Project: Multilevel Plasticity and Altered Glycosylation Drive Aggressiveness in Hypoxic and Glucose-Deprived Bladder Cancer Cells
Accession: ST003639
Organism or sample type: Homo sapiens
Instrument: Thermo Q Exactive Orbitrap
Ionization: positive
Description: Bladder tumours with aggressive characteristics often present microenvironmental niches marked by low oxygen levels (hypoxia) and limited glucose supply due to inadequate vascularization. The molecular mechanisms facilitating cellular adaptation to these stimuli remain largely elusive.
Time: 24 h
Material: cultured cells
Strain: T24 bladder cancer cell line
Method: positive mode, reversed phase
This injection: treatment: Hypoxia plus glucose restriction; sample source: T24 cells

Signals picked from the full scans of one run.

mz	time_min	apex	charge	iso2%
102.0284	7.55	9.2e4	-	-
149.0130	7.55	6.2e4	-	-
377.7643	7.55	5.6e4	-	-
167.0006	7.55	5.3e4	-	-
186.1853	7.55	4.0e4	-	-
219.1955	7.57	8.3e4	-	-
159.1169	7.57	4.9e4	-	-
496.3396	7.59	2.1e5	-	-
447.3467	7.59	5.6e4	-	-
528.3086	7.61	7.6e4	-	-
125.9943	7.61	6.9e4	-	-
211.1329	7.61	6.5e4	-	-
86.0607	7.61	6.1e4	-	-
100.5105	7.61	5.8e4	-	-
440.3731	7.63	1.9e5	-	-
371.2644	7.63	1.8e5	-	-
325.2372	7.63	1.1e5	-	-
371.7383	7.63	7.8e4	-	-
81.5181	7.63	7.0e4	-	-
123.0555	7.63	6.8e4	-	-
214.1261	7.63	5.5e4	-	-
124.0760	7.63	5.4e4	-	-
81.0535	7.63	4.3e4	-	-
194.0799	7.63	4.3e4	-	-
408.3234	7.66	9.5e4	-	-
356.3519	7.66	6.6e4	-	-
271.1148	7.66	6.3e4	-	-
181.1587	7.66	5.7e4	-	-
130.0434	7.66	4.9e4	-	-
156.9908	7.68	2.7e5	-	-
263.2005	7.68	9.9e4	-	-
111.0099	7.68	5.9e4	-	-
251.2005	7.68	5.6e4	-	-
383.7890	7.70	5.5e4	-	-
385.9022	7.70	5.4e4	-	-
110.1049	7.70	4.5e4	-	-
296.9711	7.72	2.1e5	-	-
398.7616	7.72	1.3e5	-	-
140.9957	7.72	6.9e4	-	-
255.1954	7.72	6.6e4	-	-
